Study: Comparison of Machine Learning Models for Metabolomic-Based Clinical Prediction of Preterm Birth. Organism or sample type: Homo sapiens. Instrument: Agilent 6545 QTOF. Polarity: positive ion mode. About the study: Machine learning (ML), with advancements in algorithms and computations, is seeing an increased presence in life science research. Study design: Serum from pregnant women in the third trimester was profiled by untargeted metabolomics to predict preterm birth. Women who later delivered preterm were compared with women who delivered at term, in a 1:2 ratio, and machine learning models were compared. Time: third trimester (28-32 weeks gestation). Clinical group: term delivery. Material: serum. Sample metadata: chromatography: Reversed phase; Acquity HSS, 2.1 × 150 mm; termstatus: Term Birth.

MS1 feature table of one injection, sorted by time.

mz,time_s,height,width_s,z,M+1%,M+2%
157.083,33,1.3e3,31,-,-,-
168.025,44,1.6e3,4,-,-,-
92.015,44,8.2e2,4,-,-,-
91.014,45,5.4e3,3,-,-,-
73.532,45,3.5e3,3,-,-,-
126.999,45,2.7e3,3,-,-,-
93.011,45,9.2e2,3,-,-,-
82.014,45,8.9e2,3,-,-,-
66.018,45,2.0e3,4,-,-,-
68.982,45,2.0e3,4,-,-,-
161.029,45,8.0e2,4,-,-,-
223.988,45,1.1e3,3,-,-,-
130.086,46,2.8e3,2,-,-,-
133.097,46,1.2e3,2,-,-,-
309.164,46,1.2e3,2,-,-,-
116.070,46,1.1e3,2,-,-,-
188.212,46,1.2e3,5,-,-,-
146.164,46,7.1e2,5,-,-,-
272.943,47,2.4e3,2,1,13,17
204.957,47,1.8e3,2,1,18,-
310.186,47,8.6e2,2,-,-,-
408.917,47,9.3e2,3,-,-,-
340.930,47,9.1e2,3,-,-,-
243.941,47,8.9e2,2,-,-,-
202.227,47,4.9e3,5,1,14,-
189.160,48,3.7e3,4,1,11,-
156.076,48,1.5e3,5,-,-,-
608.872,48,7.3e2,3,-,-,-
259.063,48,8.1e2,3,-,-,-
287.069,48,9.4e2,3,-,-,-
177.061,48,7.6e2,3,-,-,-
676.858,48,7.4e2,3,-,-,-
327.050,49,2.2e3,3,-,-,-
169.095,49,1.8e3,4,-,-,-
974.810,49,3.1e3,2,1,12,-
668.867,49,1.6e3,2,-,-,-
872.828,49,1.1e3,2,-,-,-
804.842,49,1.1e3,3,-,-,-
310.911,49,7.8e2,3,-,-,-
906.823,49,4.6e3,2,1,12,-
736.854,49,1.5e3,2,-,-,-
378.898,49,1.4e3,3,-,-,-
446.886,49,1.3e3,3,-,-,-
600.880,49,1.2e3,2,-,-,-
514.872,49,7.9e2,2,-,-,-
448.177,50,2.2e3,1,-,-,-
454.202,50,1.5e3,1,-,-,-
364.052,50,8.8e2,3,-,-,-
476.184,50,6.9e2,1,-,-,-
221.018,50,4.8e3,2,-,-,-
484.052,50,3.8e3,2,1,10,-
624.845,50,2.6e3,1,-,-,-
692.833,50,2.3e3,1,-,-,-
552.039,50,9.5e2,2,-,-,-
198.974,50,7.7e2,2,-,-,-
302.073,50,6.7e2,2,-,-,-
605.180,50,5.4e3,2,1,13,-
420.883,50,5.3e3,1,-,-,-
352.896,50,4.5e3,2,-,-,-
488.871,50,3.5e3,1,-,-,-
556.857,50,2.6e3,1,-,-,-
422.880,50,1.4e3,1,-,-,-
354.893,50,1.1e3,1,-,-,-
410.854,51,1.9e3,2,-,-,-
284.909,51,1.5e3,2,-,-,-
232.896,51,1.4e3,2,-,-,-
478.842,51,1.2e3,2,-,-,-
412.851,51,1.2e3,2,-,-,-
546.828,51,1.1e3,1,-,-,-
614.816,51,1.1e3,1,-,-,-
342.867,51,1.4e3,2,-,-,-
274.881,51,9.1e2,3,-,-,-
344.864,51,8.3e2,2,-,-,-
536.800,51,6.9e2,2,-,-,-
468.812,51,6.8e2,2,-,-,-
470.809,51,6.7e2,2,-,-,-
402.823,51,9.5e2,2,-,-,-
400.826,51,8.8e2,3,-,-,-
317.157,52,4.0e3,2,-,-,-
208.891,52,1.6e3,4,-,-,-
264.852,52,8.0e2,3,-,-,-
206.893,53,3.0e3,3,-,-,-
406.036,53,7.4e2,4,-,-,-
266.849,53,9.5e2,3,-,-,-
225.033,53,6.7e2,2,-,-,-
98.058,54,1.2e3,1,-,-,-
287.243,54,1.1e3,2,-,-,-
60.080,54,9.1e2,6,-,-,-
152.022,54,8.6e2,2,-,-,-
60.055,54,3.1e3,12,-,-,-
383.114,54,3.0e3,6,1,12,-
177.134,54,2.5e3,8,-,-,-
129.102,54,2.5e3,6,-,-,-
193.155,54,2.2e3,2,-,-,-
90.091,54,2.1e3,17,-,-,-
219.026,54,1.7e3,5,-,-,-
173.114,54,1.5e3,8,-,-,-
106.086,54,1.1e3,2,-,-,-
189.135,54,8.8e2,2,-,-,-
488.653,54,7.8e2,3,-,-,-
76.076,54,6.8e2,2,-,-,-
254.823,55,3.2e3,4,-,-,-
258.817,55,1.8e3,4,-,-,-
430.695,55,1.4e3,3,-,-,-
432.692,55,1.1e3,3,-,-,-
96.922,55,1.1e3,7,-,-,-
312.781,55,1.0e3,4,-,-,-
378.924,55,9.9e2,6,-,-,-
370.739,55,8.6e2,4,-,-,-
494.841,55,7.7e2,5,-,-,-
200.859,55,7.1e2,4,-,-,-
196.864,55,2.3e3,4,-,-,-
314.778,55,1.8e3,3,-,-,-
154.058,55,9.7e2,8,-,-,-
80.947,55,4.6e3,8,-,-,-
256.820,55,4.4e3,4,-,-,-
372.736,55,1.8e3,4,-,-,-
82.945,55,1.4e3,8,-,-,-
490.650,55,7.6e2,3,-,-,-
182.057,56,3.3e3,3,-,-,-
198.862,56,2.4e3,4,-,-,-
374.733,56,1.2e3,4,-,-,-
316.775,56,1.1e3,4,-,-,-
230.953,56,7.2e2,2,-,-,-
247.200,56,2.9e3,4,1,13,-
191.040,56,1.1e3,7,-,-,-
197.102,56,7.6e2,7,-,-,-
228.170,56,2.9e3,3,-,-,-
318.968,56,1.3e3,7,-,-,-
309.177,56,7.0e2,3,-,-,-
138.906,56,6.7e2,5,-,-,-
257.160,57,1.9e3,7,-,-,-
275.170,57,1.4e3,7,-,-,-
261.216,57,9.1e2,4,-,-,-
320.965,57,8.3e2,6,-,-,-
272.195,57,7.8e2,4,-,-,-
291.190,57,2.2e3,3,-,-,-
287.195,57,1.9e3,7,1,19,-
376.927,57,1.0e3,6,-,-,-
396.007,57,9.6e2,7,-,-,-
158.117,57,2.7e3,7,-,-,-
143.118,57,1.9e3,3,-,-,-
145.132,57,1.6e3,4,-,-,-
116.106,57,1.2e3,7,-,-,-
332.166,57,1.0e3,3,-,-,-
99.091,57,8.8e2,5,-,-,-
162.050,57,8.4e2,4,-,-,-
276.216,58,2.1e3,5,-,-,-
123.091,58,1.5e3,5,-,-,-
215.175,58,1.2e3,5,-,-,-
147.119,58,9.0e2,9,-,-,-
208.153,58,8.7e2,6,-,-,-
172.133,58,7.9e2,7,-,-,-
191.138,58,7.8e2,6,-,-,-
262.065,58,7.7e2,5,-,-,-
154.084,58,2.9e3,8,-,-,-
158.153,58,2.0e3,7,-,-,-
174.123,58,1.7e3,6,-,-,-
184.107,58,1.5e3,7,-,-,-
176.127,58,1.3e3,9,-,-,-
270.957,58,1.1e3,4,-,-,-
153.102,58,1.0e3,5,-,-,-
302.123,58,9.4e2,7,-,-,-
305.206,58,8.7e2,6,-,-,-
180.101,58,1.6e3,6,-,-,-
261.010,58,1.4e3,7,-,-,-
169.058,58,1.3e3,10,-,-,-
174.150,58,1.1e3,6,-,-,-
230.065,58,9.8e2,14,-,-,-
208.069,59,1.8e3,8,-,-,-
146.091,59,1.5e3,3,-,-,-
215.139,59,9.6e2,8,-,-,-
102.091,59,8.6e2,12,-,-,-
237.051,59,1.7e3,7,-,-,-
227.124,59,4.0e3,6,-,-,-
160.036,59,2.0e3,11,-,-,-
242.100,59,8.4e2,9,-,-,-
228.124,59,6.7e2,11,-,-,-
317.157,60,1.5e3,5,-,-,-
147.076,60,2.7e3,14,-,-,-
155.081,60,2.6e3,9,-,-,-
160.097,60,5.3e3,9,1,7,-
241.154,60,3.2e3,7,-,-,-
178.083,60,8.3e2,9,-,-,-
205.049,60,7.4e2,4,-,-,-
213.123,61,2.5e3,7,-,-,-
182.080,61,2.2e3,9,-,-,-
170.079,61,1.5e3,11,-,-,-
188.128,61,1.5e3,9,-,-,-
186.112,61,1.2e3,9,-,-,-
205.066,61,1.1e3,16,-,-,-
262.127,61,1.1e3,9,-,-,-
174.013,61,8.9e2,5,-,-,-
172.040,61,9.5e2,8,-,-,-
178.107,61,2.5e3,11,-,-,-
291.067,61,1.7e3,10,-,-,-
120.065,61,1.1e3,13,-,-,-
156.138,61,8.7e2,9,-,-,-
128.070,61,8.4e2,12,-,-,-
231.044,61,7.9e2,10,-,-,-
162.087,61,7.8e2,10,-,-,-
291.104,62,2.0e3,8,-,-,-
232.118,62,1.2e3,9,-,-,-
142.047,62,8.7e2,8,-,-,-
212.089,62,7.3e2,10,-,-,-
169.035,62,4.4e3,7,-,-,-
220.117,62,2.8e3,9,-,-,-
152.068,62,1.9e3,10,-,-,-
190.107,62,1.3e3,9,-,-,-
129.065,62,1.1e3,11,-,-,-
146.081,62,1.1e3,10,-,-,-
137.046,62,9.6e2,9,-,-,-
240.083,62,2.6e3,8,-,-,-
150.058,62,2.2e3,9,-,-,-
260.113,62,1.7e3,11,-,-,-
202.108,62,1.6e3,7,-,-,-
204.123,62,9.5e2,8,-,-,-
217.120,62,7.7e2,7,-,-,-
90.054,62,7.6e2,13,-,-,-
224.089,62,7.1e2,8,-,-,-
210.073,62,7.0e2,8,-,-,-
176.101,62,6.8e2,8,-,-,-
126.054,63,2.8e3,21,-,-,-
216.097,63,2.0e3,9,-,-,-
198.073,63,1.7e3,10,-,-,-
289.088,63,1.2e3,10,-,-,-
219.083,63,9.3e2,9,-,-,-
231.083,63,2.1e3,11,1,18,-
217.068,63,2.0e3,12,-,-,-
280.138,63,2.0e3,3,1,18,-
229.118,63,1.9e3,8,-,-,-
168.063,63,1.3e3,10,-,-,-
172.097,63,1.1e3,8,-,-,-
228.083,63,1.0e3,9,-,-,-
184.058,63,8.5e2,12,-,-,-
156.063,63,2.1e3,8,-,-,-
173.042,63,1.1e3,9,-,-,-
202.082,63,7.1e2,11,-,-,-
213.036,64,5.0e3,6,1,8,-
187.058,64,3.0e3,12,-,-,-
127.047,64,1.8e3,9,-,-,-
70.064,64,9.5e2,10,-,-,-
223.082,64,9.5e2,11,-,-,-
174.116,64,7.7e2,4,-,-,-
159.027,64,6.7e2,11,-,-,-
108.044,64,8.3e2,6,-,-,-
200.089,65,1.2e3,10,-,-,-
100.075,65,1.1e3,10,-,-,-
294.153,65,7.8e2,11,-,-,-
175.048,66,6.8e2,11,-,-,-
86.096,66,2.3e3,8,-,-,-
154.047,67,2.9e3,8,-,-,-
192.086,67,2.8e3,11,-,-,-
203.088,67,6.8e2,6,-,-,-
153.065,68,9.7e2,10,-,-,-
224.936,69,8.9e2,7,-,-,-
172.956,69,7.9e2,9,-,-,-
131.929,69,1.8e3,9,-,-,-
249.107,69,8.4e2,13,-,-,-
103.022,70,3.8e3,7,-,-,-
238.013,70,2.3e3,7,-,-,-
223.048,70,1.5e3,9,-,-,-
98.984,70,1.2e3,10,-,-,-
101.034,70,8.4e2,6,-,-,-
202.059,70,8.7e2,7,-,-,-
164.920,70,8.0e2,9,-,-,-
156.036,71,2.6e3,8,2,14,-
194.556,71,8.0e2,8,-,-,-
209.059,71,2.5e3,8,-,-,-
81.009,71,1.7e3,7,-,-,-
112.530,71,4.3e3,7,-,-,-
188.000,71,1.8e3,7,-,-,-
94.504,71,1.4e3,7,-,-,-
114.024,72,1.4e3,7,-,-,-
157.083,72,8.8e2,7,-,-,-
85.498,72,8.0e2,6,-,-,-
161.029,72,6.7e2,7,-,-,-
182.950,73,1.3e3,8,-,-,-
145.047,73,9.3e2,5,-,-,-
147.030,73,8.9e2,7,-,-,-
269.054,73,4.9e3,5,1,8,-
158.044,73,1.9e3,4,-,-,-
104.039,73,1.4e3,7,-,-,-
132.003,73,1.2e3,3,-,-,-
286.044,73,1.0e3,6,-,-,-
191.971,73,9.7e2,4,-,-,-
120.014,73,8.1e2,7,-,-,-
215.069,73,3.2e3,4,-,-,-
112.990,73,1.3e3,8,-,-,-
193.997,73,1.2e3,6,-,-,-
113.963,74,4.2e3,7,-,-,-
66.004,74,2.3e3,7,-,-,-
89.507,74,2.0e3,4,-,-,-
94.017,74,9.8e2,7,-,-,-
132.987,74,7.8e2,3,-,-,-
192.979,74,4.1e3,4,-,-,-
86.517,74,1.5e3,5,-,-,-
136.048,74,1.5e3,3,-,-,-
158.962,74,1.3e3,4,-,-,-
313.080,75,1.6e3,9,-,-,-
128.951,75,6.8e2,6,-,-,-
156.063,75,3.1e3,7,-,-,-
196.042,75,1.8e3,6,-,-,-
270.107,75,1.7e3,6,-,-,-
208.067,75,1.3e3,4,-,-,-
391.075,75,1.2e3,5,-,-,-
111.020,75,9.0e2,2,-,-,-
108.044,75,7.0e2,3,-,-,-
149.046,75,6.8e2,6,-,-,-
219.083,75,3.2e3,7,-,-,-
240.083,75,2.0e3,3,-,-,-
140.031,75,1.4e3,5,-,-,-
303.029,75,1.2e3,4,-,-,-
324.127,75,8.2e2,4,-,-,-
106.086,75,7.7e2,4,-,-,-
147.076,76,2.2e3,4,-,-,-
284.169,76,1.9e3,2,-,-,-
167.088,76,1.4e3,3,-,-,-
323.195,76,1.2e3,3,-,-,-
315.001,76,1.2e3,4,-,-,-
287.650,76,1.2e3,4,-,-,-
308.132,76,1.2e3,4,-,-,-
212.999,76,1.1e3,4,-,-,-
143.117,76,1.1e3,3,-,-,-
171.112,76,8.4e2,4,-,-,-
245.073,76,8.2e2,2,-,-,-
277.089,76,7.7e2,4,-,-,-
103.995,76,7.5e2,6,-,-,-
273.056,76,6.7e2,2,-,-,-
232.117,76,4.5e3,3,-,-,-
148.096,76,4.2e3,4,-,-,-
176.091,76,3.6e3,3,-,-,-
154.085,76,3.4e3,5,-,-,-
260.112,76,3.1e3,3,-,-,-
205.067,76,2.8e3,5,-,-,-
152.031,76,2.7e3,4,-,-,-
302.120,76,2.7e3,3,1,17,-
219.099,76,2.6e3,3,-,-,-
267.058,76,2.5e3,3,-,-,-
191.018,76,2.5e3,3,-,-,-
216.122,76,2.3e3,3,-,-,-
299.195,76,2.2e3,3,1,22,-
128.070,76,2.1e3,3,-,-,-
172.096,76,2.1e3,3,-,-,-
116.106,76,2.1e3,3,-,-,-
126.065,76,2.1e3,3,-,-,-
204.123,76,2.0e3,4,-,-,-
204.063,76,1.9e3,3,-,-,-
184.105,76,1.8e3,3,-,-,-
234.098,76,1.8e3,3,-,-,-
318.118,76,1.8e3,2,-,-,-
203.138,76,1.7e3,4,-,-,-
293.169,76,1.6e3,2,-,-,-
84.044,76,1.6e3,3,-,-,-
312.110,76,1.6e3,3,-,-,-
231.046,76,1.4e3,3,-,-,-
187.107,76,1.4e3,3,-,-,-
359.044,76,1.3e3,2,-,-,-
337.062,76,1.3e3,2,-,-,-
386.200,76,1.3e3,2,-,-,-
209.089,76,1.3e3,6,-,-,-
222.132,76,1.2e3,3,-,-,-
230.111,76,1.2e3,3,-,-,-
297.179,76,1.2e3,3,-,-,-
214.121,76,1.1e3,4,-,-,-
227.102,76,1.1e3,3,-,-,-
288.144,76,1.1e3,3,-,-,-
250.127,76,1.1e3,3,-,-,-
217.126,76,1.1e3,3,-,-,-
181.098,76,1.0e3,3,-,-,-
292.138,76,1.0e3,3,-,-,-
233.116,76,9.8e2,2,-,-,-
201.122,76,9.6e2,3,-,-,-
332.126,76,9.4e2,3,-,-,-
246.099,76,9.4e2,5,-,-,-
174.077,76,9.4e2,4,-,-,-
234.132,76,9.3e2,4,-,-,-
227.138,76,9.2e2,3,-,-,-
245.153,76,8.9e2,4,-,-,-
125.071,76,8.6e2,5,-,-,-
110.070,76,8.3e2,6,-,-,-
102.091,76,8.2e2,4,-,-,-
326.122,76,8.1e2,3,-,-,-
339.138,76,8.1e2,2,-,-,-
214.142,76,7.9e2,4,-,-,-
467.056,76,7.9e2,3,-,-,-
171.148,76,7.3e2,4,-,-,-
297.012,76,7.1e2,3,-,-,-
286.139,76,7.0e2,3,-,-,-
98.096,76,7.0e2,4,-,-,-
224.060,76,7.0e2,3,-,-,-
126.026,76,7.0e2,7,-,-,-
246.134,76,6.9e2,4,-,-,-
91.054,76,5.4e3,3,-,-,-
147.043,76,5.1e3,3,-,-,-
100.075,76,4.6e3,3,-,-,-
244.127,76,4.4e3,3,-,-,-
186.112,76,4.0e3,3,-,-,-
208.153,76,3.8e3,3,-,-,-
153.064,76,3.7e3,5,-,-,-
